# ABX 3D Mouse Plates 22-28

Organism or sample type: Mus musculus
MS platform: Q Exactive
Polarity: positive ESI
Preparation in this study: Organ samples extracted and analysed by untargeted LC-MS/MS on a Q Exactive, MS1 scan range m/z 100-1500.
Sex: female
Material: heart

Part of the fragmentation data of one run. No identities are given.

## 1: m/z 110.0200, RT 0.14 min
mass/charge  Abundance
-------------------------
55.0549      79
67.0545      90
68.9823      120
69.9342      367
82.0135      100
86.9927      649
87.0042      152
100.0243     598
105.0033     999

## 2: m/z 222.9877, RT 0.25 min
mass/charge  Abundance
-------------------------
70.0652      28
71.0727      16
84.0806      19
86.0964      659
87.0996      38
94.9293      30
104.1064     18
126.0372     156
134.0267     29
139.1218     23
143.0311     39
156.9743     31
162.9556     747
163.0745     21
164.9535     35
176.9627     19
180.9735     36
181.9783     37
184.0119     68
195.0352     22
198.9848     87
199.9509     79
199.9899     112
200.9489     36
204.9754     24
217.9622     36
218.9590     23
222.9874     999

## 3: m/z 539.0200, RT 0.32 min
mass/charge  Abundance
-------------------------
55.9147      10
58.0522      11
67.0093      13
89.0177      15
107.9931     23
130.0496     16
155.0811     89
163.9778     92
181.0610     21
185.0374     98
199.0711     119
200.0733     17
231.0433     999
232.0463     155
265.0319     63
314.6680     18
409.0853     51

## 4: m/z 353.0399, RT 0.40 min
mass/charge  Abundance
-------------------------
84.9113      26
84.9598      95
193.0030     390
211.0135     184
220.9982     999
222.0013     24
239.0085     484

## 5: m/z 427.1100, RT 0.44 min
mass/charge  Abundance
-------------------------
97.0283      18
101.0201     17
104.1068     24
136.0616     999
159.0277     622
173.8530     18
184.0733     112
291.0691     219
361.2227     18
406.9229     19

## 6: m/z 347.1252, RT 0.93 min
mass/charge  Abundance
-------------------------
102.0913     62
107.8904     44
136.0620     42
139.0840     999
196.0936     174
200.1277     50
267.1285     55
347.1249     918

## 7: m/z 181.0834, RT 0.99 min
mass/charge  Abundance
-------------------------
50.9649      54
103.0301     72
116.9660     94
139.9825     144
176.9805     573
181.0845     999

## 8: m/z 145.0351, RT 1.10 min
mass/charge  Abundance
-------------------------
56.9651      13
84.9597      164
97.0078      69
98.9865      14
102.9704     13
104.0082     36
116.9969     25
117.0696     29
121.9661     60
122.0191     999
123.0227     11
140.0296     12
145.0353     14

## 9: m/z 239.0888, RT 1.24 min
mass/charge  Abundance
-------------------------
84.9596      219
115.0429     40
157.1490     43
196.0275     47
212.0219     44
230.0329     179
239.0888     999

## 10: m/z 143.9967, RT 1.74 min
mass/charge  Abundance
-------------------------
56.9653      18
78.9970      16
84.9597      999
97.0075      60
98.9866      14
102.9703     147
104.0085     18
116.0016     22
116.9718     45
116.9968     21
117.0699     12
120.0234     115
120.9648     10
120.9808     55
121.9661     57
122.0191     995
134.0121     46

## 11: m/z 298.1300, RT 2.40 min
mass/charge  Abundance
-------------------------
70.0656      116
77.1007      98
298.1331     999

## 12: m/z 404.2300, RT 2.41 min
mass/charge  Abundance
-------------------------
50.9339      52
53.0358      48
70.0654      78
100.9048     62
129.9937     63
157.0140     62
188.0429     102
313.7689     72
326.7567     82
404.2264     999

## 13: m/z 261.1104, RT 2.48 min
mass/charge  Abundance
-------------------------
84.0816      56
84.9595      92
86.0959      64
102.0372     101
105.9313     58
120.0358     56
120.0808     84
237.9069     73
243.1013     84
261.1089     999

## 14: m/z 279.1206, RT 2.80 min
mass/charge  Abundance
-------------------------
53.9750      52
54.0423      54
80.9481      331
93.9253      72
118.0048     74
119.0847     67
134.9952     71
261.1125     89
279.1203     999

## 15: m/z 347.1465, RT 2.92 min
mass/charge  Abundance
-------------------------
63.0320      45
72.9115      48
79.0091      50
80.9482      58
136.0619     261
158.9060     53
347.1456     999

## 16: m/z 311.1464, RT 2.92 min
mass/charge  Abundance
-------------------------
98.8922      55
103.0636     65
233.1162     61
311.1454     999

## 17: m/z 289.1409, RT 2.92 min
mass/charge  Abundance
-------------------------
51.9449      64
67.0237      57
90.9767      448
220.9353     97
252.7224     65
264.0784     68
289.1408     999

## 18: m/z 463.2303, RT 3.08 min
mass/charge  Abundance
-------------------------
69.9625      78
114.0371     148
166.1878     78
212.1100     311
315.1375     152
414.7716     74
463.2297     999

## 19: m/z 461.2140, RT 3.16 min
mass/charge  Abundance
-------------------------
61.9103      60
76.0217      58
86.0965      82
97.0271      60
114.0372     720
162.0220     135
170.2126     65
212.1109     503
315.1371     590
398.2241     73
461.2140     999

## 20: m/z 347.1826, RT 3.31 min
mass/charge  Abundance
-------------------------
81.0701      33
136.0618     39
347.1831     999

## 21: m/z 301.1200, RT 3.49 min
mass/charge  Abundance
-------------------------
52.9889      17
54.0805      15
117.0696     18
119.0854     25
227.0814     110
227.1160     166
238.0858     27
240.0886     22
241.0967     21
245.1365     24
251.0534     20
255.1125     999
255.1389     36
256.1146     38
257.1275     21
283.1084     70
294.9048     21
301.1170     147

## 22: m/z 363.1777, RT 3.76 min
mass/charge  Abundance
-------------------------
195.9173     68
232.9277     63
345.1692     82
363.1788     999

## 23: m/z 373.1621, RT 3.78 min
mass/charge  Abundance
-------------------------
81.0703      46
86.0986      55
97.9367      49
106.9083     48
109.0643     74
133.0639     66
254.1724     68
365.8621     62
373.1620     999

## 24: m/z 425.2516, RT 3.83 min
mass/charge  Abundance
-------------------------
107.0489     621
111.0262     545
129.0543     842
129.0695     598
145.1016     440
173.0506     603
299.1466     999
362.2651     513

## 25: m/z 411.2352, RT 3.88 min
mass/charge  Abundance
-------------------------
55.0505      27
184.0736     31
332.9171     27
411.2350     999

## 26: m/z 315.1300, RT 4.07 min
mass/charge  Abundance
-------------------------
55.0184      30
81.0700      32
97.0208      23
142.9790     27
157.8649     27
184.0724     29
213.1026     53
226.0729     208
227.1180     57
229.0972     248
237.1026     29
238.0867     32
240.0896     144
241.0967     999
242.1015     39
255.1126     405
268.0826     33
283.0777     46
283.1072     801
284.1108     109

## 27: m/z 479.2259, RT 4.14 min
mass/charge  Abundance
-------------------------
82.0183      30
124.1428     29
176.0240     35
229.0749     33
351.1416     41
351.1830     46
369.1943     134
461.2168     45
479.2223     999

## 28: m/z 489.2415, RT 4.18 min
mass/charge  Abundance
-------------------------
89.9044      9
211.0630     24
229.0744     261
247.0856     70
251.0958     70
269.1049     254
285.0990     19
287.1174     48
303.0839     14
333.1724     133
351.1838     211
369.1947     787
370.1991     53
387.2048     235
388.2115     14
443.2326     139
471.2368     20
478.1243     13
489.2465     999

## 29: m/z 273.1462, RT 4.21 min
mass/charge  Abundance
-------------------------
81.0702      54
84.9598      95
137.9673     57
147.8638     52
176.9388     64
183.9582     59
232.9282     247
250.9383     93
273.1456     999

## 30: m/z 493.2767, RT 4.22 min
mass/charge  Abundance
-------------------------
108.9447     56
113.8563     55
184.0728     128
493.2773     999

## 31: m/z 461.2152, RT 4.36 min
mass/charge  Abundance
-------------------------
113.0207     138
169.0468     153
184.0726     135
207.9985     101
216.0617     158
236.8368     108
295.1134     192
323.1108     180
324.1169     999
378.2038     156
445.2178     240

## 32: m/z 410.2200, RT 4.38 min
mass/charge  Abundance
-------------------------
67.0545      19
71.0860      24
81.0698      26
81.9970      17
93.0698      23
95.0490      20
95.0855      29
109.0649     17
129.0541     28
133.0656     19
147.0810     21
157.1012     29
173.9604     18
184.0734     21
189.9536     21
211.0648     21
229.0748     393
241.1108     29
247.0846     122
251.0963     44
260.1865     21
269.1052     241
287.1160     37
333.1730     249
334.1782     25
343.3385     24
351.1841     276
369.1946     999
370.1982     43
387.2050     461

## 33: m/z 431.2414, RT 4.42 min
mass/charge  Abundance
-------------------------
53.0047      63
57.0340      95
79.0542      86
81.0697      88
91.0543      90
107.0852     83
117.0698     68
122.8530     64
129.0703     82
133.1011     102
143.0856     78
144.1331     70
283.9561     91
392.8118     91
398.2014     87
431.2453     999

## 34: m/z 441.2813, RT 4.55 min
mass/charge  Abundance
-------------------------
79.0350      21
80.9479      21
81.0697      24
82.9451      19
120.9795     23
148.1875     25
192.9857     28
269.1373     36
286.2441     23
423.2354     37
425.0207     24
441.2842     999

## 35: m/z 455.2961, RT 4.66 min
mass/charge  Abundance
-------------------------
55.0543      29
59.8904      25
83.9556      28
184.0729     42
192.9992     33
240.1487     33
351.3326     34
371.7216     35
455.2984     999

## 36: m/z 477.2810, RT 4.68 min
mass/charge  Abundance
-------------------------
63.9796      15
67.0546      30
71.0860      24
106.9552     21
124.0604     18
134.9406     21
184.0737     43
335.2223     25
335.2598     29
335.3712     22
408.7482     21
477.2847     999

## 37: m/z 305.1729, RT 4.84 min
mass/charge  Abundance
-------------------------
66.0451      63
81.0701      94
84.9594      67
91.0539      79
91.9144      76
93.0696      69
99.0802      94
109.0647     67
121.0644     129
149.0958     112
153.0644     68
171.1516     73
267.9872     85
273.1861     107
305.1721     999

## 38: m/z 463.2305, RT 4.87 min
mass/charge  Abundance
-------------------------
61.0743      22
64.8822      23
109.0413     28
184.0731     115
207.1154     37
244.9457     28
245.7866     39
322.1076     32
359.0503     29
463.2257     999

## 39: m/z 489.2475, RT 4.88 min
mass/charge  Abundance
-------------------------
59.9418      59
97.9197      75
117.1046     68
142.1707     89
351.1872     96
369.1913     102
395.9291     78
489.2405     999

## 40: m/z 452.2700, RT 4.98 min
mass/charge  Abundance
-------------------------
66.8928      22
104.9359     31
161.9705     32
184.0731     134
240.9314     28
374.7319     28
452.2685     999
